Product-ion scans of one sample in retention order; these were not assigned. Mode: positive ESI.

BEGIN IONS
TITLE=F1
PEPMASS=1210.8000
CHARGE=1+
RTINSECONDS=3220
894.1978 100
784.5836 83
785.5579 71
895.7837 70
951.6249 67
840.5554 63
731.3655 45
1151.0660 45
839.4456 39
895.0167 38
893.3203 38
674.3469 36
950.1924 36
783.8196 30
673.5253 25
1137.5443 25
1055.0295 24
989.5229 22
633.6299 21
582.5894 20
1162.8273 19
1007.7354 19
END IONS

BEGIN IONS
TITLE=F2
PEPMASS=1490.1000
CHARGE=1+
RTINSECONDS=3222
757.6385 100
733.6464 83
732.6392 80
756.6565 73
783.6532 41
734.6353 35
758.6306 35
707.6362 33
782.7124 32
706.6123 26
784.6243 19
771.6486 16
747.7334 15
1430.3024 13
746.6460 11
1431.2224 10
770.7274 8
708.6361 7
940.8395 7
796.7634 6
797.6981 5
916.7820 5
END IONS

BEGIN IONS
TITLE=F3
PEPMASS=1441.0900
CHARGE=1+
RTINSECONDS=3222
733.6546 100
707.6247 85
734.6754 85
708.6311 62
706.6047 51
732.6403 49
735.6443 24
709.6981 20
747.6633 16
748.7094 12
722.6655 12
721.6609 11
1381.2632 9
1382.1703 8
746.6567 7
916.7102 7
917.7501 6
720.6246 6
891.7949 6
890.6848 5
889.7565 4
749.7108 4
END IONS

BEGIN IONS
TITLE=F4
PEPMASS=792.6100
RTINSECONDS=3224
733.6688 100
774.7120 24
609.5035 23
607.6615 19
634.4512 17
605.6180 16
616.5360 15
184.0450 14
651.6021 14
509.3941 12
493.5162 12
758.7697 11
606.8184 10
633.5807 9
644.6354 7
734.6182 6
694.5630 5
732.7073 5
521.5225 5
615.3674 4
775.7214 4
662.6301 3
END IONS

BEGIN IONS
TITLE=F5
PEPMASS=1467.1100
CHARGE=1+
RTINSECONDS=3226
733.6310 100
734.6323 73
732.6532 49
735.6051 19
747.6538 14
748.6497 11
746.6060 8
916.7642 7
917.7045 6
1407.2191 4
1408.2039 3
760.6508 2
749.6400 2
915.7740 2
918.8337 2
706.6371 2
707.7164 1
761.7209 1
819.7795 1
818.8091 1
END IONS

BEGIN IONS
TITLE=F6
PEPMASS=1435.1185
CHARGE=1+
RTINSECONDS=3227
915.6737 100
732.6418 83
703.6658 59
889.7687 13
729.7574 13
706.7379 12
746.7222 9
730.7594 5
728.6451 5
702.6708 5
913.8730 3
720.6577 3
717.7916 3
733.6831 3
1376.2017 2
916.8618 2
704.6500 2
705.7760 2
707.6866 2
685.7189 2
747.8299 1
817.7267 1
END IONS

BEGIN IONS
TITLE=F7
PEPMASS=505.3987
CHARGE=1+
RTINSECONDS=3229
448.5251 100
488.5257 46
193.1138 31
446.4022 28
386.3604 25
251.2747 23
177.1687 17
283.2680 17
445.4991 16
231.2080 16
497.5268 15
221.1379 14
419.5129 13
486.8655 12
463.4670 12
478.4247 12
258.0882 11
343.2049 10
429.3838 10
313.0839 10
477.5022 9
470.5317 9
END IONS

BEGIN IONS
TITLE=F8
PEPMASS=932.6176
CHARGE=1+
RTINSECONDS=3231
914.8810 100
309.2582 66
874.8053 61
888.6909 46
732.7494 36
707.7349 33
608.8184 29
873.7776 29
673.1467 28
307.3404 26
606.7606 21
900.8669 21
671.4318 21
754.7056 21
915.6606 20
810.0538 20
861.4330 19
286.9765 18
752.4092 18
440.8128 18
208.1425 17
659.6122 17
END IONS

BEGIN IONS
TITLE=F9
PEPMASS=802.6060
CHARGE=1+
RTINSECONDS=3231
617.6035 100
184.0248 27
784.6517 13
603.6046 11
743.6234 6
618.5984 3
619.5948 2
742.8004 1
END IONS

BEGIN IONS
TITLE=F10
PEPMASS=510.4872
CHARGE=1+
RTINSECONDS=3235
492.5363 100
493.5074 14
184.0234 8
474.5241 3
282.2918 3
450.5181 2
310.3859 2
452.4998 1
451.5332 1
438.5283 1
478.7536 1
END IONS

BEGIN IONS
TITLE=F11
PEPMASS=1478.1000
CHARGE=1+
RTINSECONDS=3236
745.6667 100
733.6521 99
732.6478 75
744.6412 72
746.6647 51
734.6664 32
747.6495 16
758.6798 15
759.6820 14
771.6814 9
707.6539 7
706.6361 6
770.7728 6
1418.2212 6
1419.2395 6
916.7426 6
928.7236 6
760.7109 6
748.5801 5
772.7382 4
915.9009 3
708.6451 3
END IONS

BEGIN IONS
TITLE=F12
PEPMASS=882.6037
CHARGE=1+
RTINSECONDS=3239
864.8042 100
822.6486 28
824.8092 25
865.7921 25
823.6978 23
837.4396 15
283.2907 15
802.7363 15
271.1630 15
308.2043 14
622.6355 14
811.8867 13
735.9032 13
603.7657 12
696.4888 12
590.7081 12
545.7281 11
713.8232 11
611.5482 11
640.4826 11
444.3738 11
752.4716 11
END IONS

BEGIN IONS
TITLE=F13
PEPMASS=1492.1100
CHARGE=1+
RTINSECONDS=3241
732.6334 100
733.6434 95
759.6508 86
758.6626 82
760.6371 65
734.6479 40
757.6749 21
746.7094 16
747.6954 15
773.6798 14
735.6064 13
772.6514 13
756.6461 10
774.6464 9
1432.2515 8
748.7509 8
1433.1832 7
915.7960 6
942.7679 6
941.8373 5
916.7672 4
943.7803 4
END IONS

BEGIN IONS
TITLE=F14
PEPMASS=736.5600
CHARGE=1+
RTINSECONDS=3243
184.0730 100
186.0775 35
185.0767 32
187.0810 8
124.9996 7
127.0039 2
188.0822 1
104.1067 1
98.9841 1
END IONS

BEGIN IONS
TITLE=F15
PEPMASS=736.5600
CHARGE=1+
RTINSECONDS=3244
184.0289 100
185.9956 41
184.9628 37
187.0098 12
677.6096 3
188.0597 2
693.5302 2
595.7051 2
553.6448 1
498.3630 1
719.5786 1
END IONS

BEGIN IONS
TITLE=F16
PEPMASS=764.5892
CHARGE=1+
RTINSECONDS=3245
623.5544 100
579.5834 22
706.6321 19
184.0429 8
746.7064 5
578.5856 5
624.2249 4
666.6005 3
705.6105 3
577.4761 2
END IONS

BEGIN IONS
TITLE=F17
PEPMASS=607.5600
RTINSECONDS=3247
265.2266 100
266.1960 97
267.2126 67
268.2303 54
322.2667 47
532.5807 38
321.2624 34
247.2221 25
248.2445 23
533.5455 23
323.3730 17
249.1709 14
551.4137 12
151.1596 9
166.1899 9
269.3059 8
134.9861 8
165.1309 8
163.0443 8
294.3337 8
137.1250 7
324.3757 7
END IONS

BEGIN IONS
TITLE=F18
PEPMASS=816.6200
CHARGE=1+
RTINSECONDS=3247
631.6328 100
630.6418 17
629.6433 10
184.0358 9
798.7634 7
799.7805 4
718.6624 3
632.4656 2
757.5929 2
758.7152 1
478.4069 1
780.7917 1
185.1224 1
END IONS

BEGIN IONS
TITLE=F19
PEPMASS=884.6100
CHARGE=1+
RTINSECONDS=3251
866.8560 100
826.7504 66
629.9152 57
867.8107 44
807.5292 29
604.5534 23
583.4606 22
521.3521 20
835.8556 18
620.6648 16
657.5339 15
730.7097 15
875.3157 15
457.4929 15
512.5023 14
356.1344 14
625.6964 14
786.8878 14
800.6932 13
601.3787 13
822.7861 13
783.6991 12
END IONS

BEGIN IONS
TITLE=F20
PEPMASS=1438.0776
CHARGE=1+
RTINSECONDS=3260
732.6331 100
706.6583 62
915.7527 30
916.7179 26
705.7954 26
733.6616 19
746.6760 10
720.6716 10
1379.2417 5
889.8143 3
707.6180 2
747.7203 2
734.6177 2
917.7734 2
719.8497 2
704.8914 2
817.8265 1
END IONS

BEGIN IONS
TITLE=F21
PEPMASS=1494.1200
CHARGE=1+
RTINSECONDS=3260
760.6498 100
759.6699 86
733.6206 84
734.6188 82
761.6718 54
735.6315 48
732.6061 32
758.6631 30
774.6657 14
762.6226 12
748.6345 12
773.6216 11
747.6699 10
1434.2206 9
736.5963 9
917.7084 8
775.6743 7
1435.2366 6
746.7070 6
943.7223 5
749.6427 5
944.7982 5
END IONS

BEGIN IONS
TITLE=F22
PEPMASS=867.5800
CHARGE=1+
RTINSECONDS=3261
736.6998 100
849.8547 57
735.7253 37
607.5945 31
734.6831 15
850.5807 12
682.6735 12
793.6429 9
594.6661 8
625.6068 5
791.9740 5
782.7015 5
751.1924 4
668.8125 4
564.6055 4
294.1229 4
532.7275 4
858.3241 4
733.6803 4
723.7166 4
630.7184 4
612.6772 4
END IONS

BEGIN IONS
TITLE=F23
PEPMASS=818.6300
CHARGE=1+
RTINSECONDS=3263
800.9529 100
633.6654 98
760.6814 67
759.6053 41
801.7437 37
184.1186 37
732.6372 29
632.6940 24
758.6980 24
631.6532 18
784.6736 15
258.1576 13
562.4243 13
561.7489 12
635.7349 12
660.6659 11
606.7980 10
747.6332 10
670.6389 9
782.7754 9
619.5834 8
605.6541 8
END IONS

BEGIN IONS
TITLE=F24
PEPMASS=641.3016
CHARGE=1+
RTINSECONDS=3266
624.2377 100
267.2337 68
340.0050 29
622.8874 7
249.2675 4
625.2841 1
137.0932 1
341.1352 1
283.2464 1
165.2168 1
END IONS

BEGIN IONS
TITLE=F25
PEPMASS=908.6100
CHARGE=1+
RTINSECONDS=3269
584.6279 100
566.5848 13
890.8246 11
746.6584 9
872.9795 4
620.6049 4
585.7578 3
848.8040 3
849.8502 3
489.4293 3
512.6518 3
554.5154 3
341.3234 3
342.0212 2
846.9468 2
575.5820 2
629.5970 2
883.6561 2
603.6702 2
649.7594 2
289.3068 2
728.9131 2
END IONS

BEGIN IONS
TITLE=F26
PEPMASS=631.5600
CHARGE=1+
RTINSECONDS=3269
342.3235 100
343.3048 60
341.2980 50
293.2841 7
272.2335 6
265.3323 5
349.3483 4
271.3332 4
557.6212 3
273.3297 2
344.2296 2
613.7266 2
321.3645 2
205.1812 2
397.4527 2
346.2811 2
347.2495 1
396.4391 1
206.2585 1
END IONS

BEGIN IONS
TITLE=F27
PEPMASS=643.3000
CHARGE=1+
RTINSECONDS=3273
626.3096 100
267.2986 42
268.3060 18
269.3207 17
342.0775 16
625.3221 12
341.1725 8
340.0017 6
249.2550 4
624.1798 2
359.2617 2
405.2842 2
423.6942 1
395.3449 1
551.4930 1
191.1437 1
293.3620 1
489.5541 1
291.2875 1
569.5813 1
612.8330 1
END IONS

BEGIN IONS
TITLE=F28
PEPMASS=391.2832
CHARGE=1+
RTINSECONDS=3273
279.1458 100
148.9819 95
113.1337 31
167.0232 18
261.1065 17
71.0906 13
373.3259 10
278.1402 3
280.0018 1
289.2650 1
111.1044 1
END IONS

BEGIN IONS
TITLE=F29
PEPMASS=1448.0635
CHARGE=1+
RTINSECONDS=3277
758.7441 100
716.7551 74
732.6985 59
690.7369 49
734.6812 23
730.7322 15
715.8062 15
704.7950 13
772.9599 13
941.6403 9
746.8037 7
731.4779 7
915.8480 6
1429.8839 6
790.6366 5
733.5476 5
742.8427 5
756.9222 5
843.8488 5
728.8918 4
819.7001 4
702.5286 4
END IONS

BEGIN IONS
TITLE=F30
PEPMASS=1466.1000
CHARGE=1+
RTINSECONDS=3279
733.6265 100
732.6445 74
734.6219 36
747.6289 14
746.6335 11
707.7296 7
759.6635 7
916.7494 7
706.5941 6
758.6088 5
748.6709 5
1407.1455 4
760.7133 3
917.7596 3
1406.2493 3
915.6747 3
708.6250 2
818.7772 2
857.6825 2
735.6211 1
721.7278 1
773.7745 1
END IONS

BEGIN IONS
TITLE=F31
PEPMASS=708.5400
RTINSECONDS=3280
184.0730 100
185.0766 27
186.0774 12
708.5425 3
264.2680 2
END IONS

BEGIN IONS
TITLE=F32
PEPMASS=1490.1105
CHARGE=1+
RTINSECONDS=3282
758.6204 100
732.5920 97
772.6776 16
746.6733 13
941.6675 7
759.4813 6
1431.1932 6
733.6580 5
915.7386 4
843.8387 1
END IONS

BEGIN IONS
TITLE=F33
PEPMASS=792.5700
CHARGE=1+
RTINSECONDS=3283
607.6399 100
606.6877 19
184.0467 17
605.6691 14
733.6096 4
608.5562 3
774.7705 3
609.4622 1
END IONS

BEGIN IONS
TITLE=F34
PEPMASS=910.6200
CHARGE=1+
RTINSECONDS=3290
651.6804 100
605.8002 42
892.7892 38
901.6992 27
586.7474 24
307.2507 23
629.5257 17
283.0037 16
584.6737 15
650.6541 14
585.6512 12
878.6479 9
653.9949 9
309.3845 8
667.7007 8
568.7457 8
655.8275 7
652.8709 7
793.9308 7
577.7220 6
830.7845 6
628.5834 6
END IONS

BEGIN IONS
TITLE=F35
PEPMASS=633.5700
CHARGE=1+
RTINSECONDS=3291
348.2808 100
349.3722 91
292.3429 68
268.3035 53
559.6004 45
347.3302 42
291.3636 41
615.6926 39
293.2906 34
273.3102 22
577.7604 20
250.2914 18
177.1731 18
191.2397 17
249.2722 15
274.2495 14
135.0945 14
450.5193 14
163.1922 14
541.6498 13
330.3295 13
175.2151 13
END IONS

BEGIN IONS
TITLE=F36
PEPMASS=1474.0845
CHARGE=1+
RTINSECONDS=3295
758.6838 100
716.7324 76
715.7418 23
732.7203 23
759.7087 18
730.7111 15
760.6637 14
714.7065 13
742.7065 12
772.6622 10
1415.2581 10
741.7042 9
733.7280 8
734.8594 6
941.8413 4
843.7665 3
740.8085 3
746.6138 3
897.9626 3
1456.0873 3
756.8110 3
729.6916 3
END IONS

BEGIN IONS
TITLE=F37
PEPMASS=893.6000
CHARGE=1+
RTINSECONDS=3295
762.7301 100
761.6572 40
633.6604 20
875.7727 19
760.7101 16
631.7159 7
876.8140 6
608.4401 5
584.2864 5
763.4365 4
875.1313 4
609.3518 3
585.4744 3
632.7976 3
752.6852 3
607.4564 3
754.9437 3
834.8768 2
708.5636 2
848.8180 2
604.6187 2
835.8818 2
END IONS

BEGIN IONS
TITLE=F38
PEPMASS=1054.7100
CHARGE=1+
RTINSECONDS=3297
1036.8225 100
549.8130 14
548.6264 14
550.7271 13
874.9185 11
892.8884 11
873.9281 11
567.7942 5
1025.2418 4
892.0255 4
712.7285 3
1037.8838 3
568.6315 3
730.7915 3
680.6968 2
591.6893 2
1020.0475 2
1008.1067 2
430.7468 2
484.3636 2
634.7247 2
812.0641 2
END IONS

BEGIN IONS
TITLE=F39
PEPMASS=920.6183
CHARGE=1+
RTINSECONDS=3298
902.7030 100
660.7599 46
903.7123 45
789.6926 26
861.0250 23
605.7902 15
861.7262 14
582.6134 14
662.8605 12
227.2438 12
862.6658 11
603.6553 11
606.6864 10
629.5683 9
885.8544 9
520.6490 9
748.5599 9
796.6799 9
632.6853 9
699.6390 8
710.8738 8
661.6351 8
END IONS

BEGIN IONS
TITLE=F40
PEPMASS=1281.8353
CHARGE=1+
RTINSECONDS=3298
758.7246 100
990.7987 29
524.7810 14
707.5728 12
662.6448 11
1248.2289 10
622.9299 9
988.9279 8
1245.0892 8
925.6262 7
861.8654 6
678.1333 6
1237.7274 6
298.2429 5
828.8768 4
759.4104 4
1115.9413 4
756.7052 4
1223.0007 4
771.7520 3
567.1825 2
714.6352 1
END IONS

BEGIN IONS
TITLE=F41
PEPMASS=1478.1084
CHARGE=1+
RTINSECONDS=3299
758.6620 100
720.6677 83
734.7747 13
772.6921 13
759.7473 6
941.8099 6
1419.2583 6
732.6978 6
719.7297 5
746.7422 5
903.8077 4
718.7180 3
760.7396 2
721.5472 2
733.7433 2
745.7120 2
942.8373 2
943.7800 2
843.7666 2
744.7794 2
805.7269 1
END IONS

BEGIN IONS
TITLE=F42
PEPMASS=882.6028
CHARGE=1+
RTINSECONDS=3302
822.5598 100
308.1007 89
864.8921 50
520.4850 36
865.8719 27
600.3608 26
722.5604 24
780.6788 21
502.5421 20
622.8136 17
504.5257 16
823.7800 16
630.8889 15
807.7649 13
695.8745 13
754.8865 12
363.4003 12
629.8603 12
671.6997 11
784.9955 11
846.6621 11
582.6588 10
END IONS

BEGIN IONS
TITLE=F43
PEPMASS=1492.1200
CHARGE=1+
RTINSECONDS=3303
759.6622 100
733.6478 97
732.6497 78
758.6697 78
760.6396 33
734.6309 31
773.6578 15
746.6500 12
772.6241 12
747.6987 11
774.7538 6
942.7397 6
1432.2690 6
916.6376 6
1433.2568 5
941.7686 4
915.5460 4
748.7255 4
943.8342 2
917.7660 2
883.6978 1
761.4517 1
END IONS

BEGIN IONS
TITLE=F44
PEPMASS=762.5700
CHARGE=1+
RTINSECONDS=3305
184.0730 100
185.0768 18
186.0775 18
124.9996 6
187.0810 4
104.1069 2
END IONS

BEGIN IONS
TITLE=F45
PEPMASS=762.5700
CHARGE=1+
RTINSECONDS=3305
577.6042 100
184.0199 88
185.0225 24
186.0279 18
600.7072 7
744.7797 7
187.0910 5
621.6437 2
578.7351 2
719.6246 1
498.4734 1
664.7725 1
701.7764 1
504.3534 1
END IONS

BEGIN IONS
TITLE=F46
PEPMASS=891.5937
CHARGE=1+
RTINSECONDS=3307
760.6693 100
631.6873 24
759.7045 23
758.6722 5
873.7303 3
583.3956 3
607.4071 2
761.7762 2
750.8165 1
END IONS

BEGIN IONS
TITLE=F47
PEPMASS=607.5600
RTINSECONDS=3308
551.4013 100
266.2810 42
265.3246 40
267.2869 29
268.2929 11
533.7272 11
532.6693 10
321.3226 9
322.3643 9
247.2211 8
495.3653 8
589.6446 6
323.3689 5
137.0638 5
151.1784 5
135.1071 4
138.1594 3
590.6787 3
589.0187 2
552.4603 2
531.6501 2
195.2472 2
END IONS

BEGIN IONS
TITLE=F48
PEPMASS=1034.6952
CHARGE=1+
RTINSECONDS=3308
264.2683 100
282.2789 14
252.2683 14
532.5450 5
284.2946 3
97.0285 3
127.0389 2
548.5396 2
145.0493 2
236.2370 1
530.5295 1
91.0390 1
95.0855 1
266.2841 1
292.2996 1
121.1011 1
END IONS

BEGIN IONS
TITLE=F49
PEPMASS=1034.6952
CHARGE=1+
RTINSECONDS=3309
548.6156 100
530.6300 70
264.2903 51
872.7550 51
710.7178 19
532.6071 13
549.2632 4
264.9177 3
284.3161 3
282.2879 3
252.3055 2
692.7175 2
873.4066 2
END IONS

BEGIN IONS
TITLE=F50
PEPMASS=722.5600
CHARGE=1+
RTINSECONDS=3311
184.0205 100
185.0155 21
364.2732 17
597.5714 10
598.5468 7
185.9809 6
359.2582 5
704.6593 4
705.5760 2
388.3088 1
END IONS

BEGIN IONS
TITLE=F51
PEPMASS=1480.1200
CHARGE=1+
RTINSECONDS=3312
759.7028 100
721.6692 90
720.6627 77
758.6907 65
760.6967 34
722.6582 26
773.6907 17
735.7067 14
734.7715 13
772.7056 10
1420.2118 8
1421.1976 7
747.6989 6
904.8636 5
942.7698 5
903.9041 5
736.7720 4
732.7328 4
774.7703 4
746.7759 4
943.8311 4
941.8778 4
END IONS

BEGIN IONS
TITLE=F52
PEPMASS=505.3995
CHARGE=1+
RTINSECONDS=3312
487.5841 100
364.2937 42
446.3471 20
183.9352 16
445.4489 14
281.1655 13
488.5401 13
497.0047 13
469.5729 13
486.9587 13
449.4592 12
222.1586 8
429.4021 8
282.0962 7
221.1171 7
448.8410 6
283.2336 5
223.1064 5
355.1743 5
450.1997 5
379.3719 5
279.2177 5
END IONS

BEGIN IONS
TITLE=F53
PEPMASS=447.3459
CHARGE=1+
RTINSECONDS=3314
289.0772 100
141.0812 63
307.1717 31
85.0990 19
99.0660 14
148.9287 7
431.0732 5
429.4247 4
167.0588 1
END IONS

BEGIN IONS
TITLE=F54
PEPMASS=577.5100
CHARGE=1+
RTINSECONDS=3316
265.2194 100
266.2320 83
237.1335 76
238.2030 66
502.5205 36
135.0988 27
322.2720 27
247.2166 25
321.2951 23
559.6059 20
267.2407 19
219.1765 18
503.5197 18
149.0920 17
248.2431 16
239.2575 15
341.3146 14
294.3332 13
520.5739 12
121.1075 11
220.2095 10
136.0557 10
END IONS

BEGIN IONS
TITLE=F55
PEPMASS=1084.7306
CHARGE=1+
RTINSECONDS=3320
598.6737 100
922.7426 24
760.6566 18
580.6942 17
1067.0354 9
742.5509 3
743.9312 3
1026.0573 3
1030.1422 3
1026.9202 2
923.7021 2
708.5362 2
944.0115 1
1025.2552 1
498.3374 1
562.7334 1
757.6637 1
END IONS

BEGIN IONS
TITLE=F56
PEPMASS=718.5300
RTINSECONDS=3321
577.5927 100
576.6626 23
575.6307 10
184.0761 9
578.4305 2
END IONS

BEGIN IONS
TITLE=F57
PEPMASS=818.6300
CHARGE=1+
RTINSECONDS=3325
633.6761 100
632.7134 17
631.7006 12
184.0399 9
634.5569 3
759.7333 3
800.8069 3
760.8485 2
END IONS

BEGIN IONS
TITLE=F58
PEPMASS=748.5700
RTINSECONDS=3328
390.3140 100
184.0518 67
359.3010 23
185.0780 18
730.6351 15
186.1347 6
388.3060 4
563.6545 3
607.5203 3
624.7009 3
391.1418 2
END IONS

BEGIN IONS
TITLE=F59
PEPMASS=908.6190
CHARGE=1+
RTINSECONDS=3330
888.3582 100
760.0645 67
890.7637 47
429.1812 42
859.9917 37
873.9757 36
865.9365 35
720.7611 30
628.3120 28
791.8801 27
847.9138 23
504.3641 22
431.2635 21
626.3575 20
811.7361 20
891.6713 19
559.4514 16
550.5233 15
308.1215 14
649.0886 13
384.3805 12
890.1625 12
END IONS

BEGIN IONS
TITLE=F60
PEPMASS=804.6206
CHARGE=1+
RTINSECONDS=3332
745.5510 100
619.6637 31
184.0078 30
605.6393 28
621.6411 14
786.7048 13
746.4574 8
663.7250 6
787.6322 4
618.6529 3
617.7438 2
620.6282 2
502.5920 2
761.8357 2
706.5763 1
495.5240 1
758.8623 1
769.6555 1
END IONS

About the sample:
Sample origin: Homo sapiens
Acquired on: LTQ Orbitrap Velos
Preparation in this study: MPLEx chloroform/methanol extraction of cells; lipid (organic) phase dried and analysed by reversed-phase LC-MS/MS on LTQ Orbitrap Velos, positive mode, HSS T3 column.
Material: primary human airway epithelial cells
Method: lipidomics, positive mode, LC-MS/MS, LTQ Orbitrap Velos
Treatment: icMERS-CoV infection
Extract: MPLEx chloroform/methanol, lipid phase
Time: 0 h
Data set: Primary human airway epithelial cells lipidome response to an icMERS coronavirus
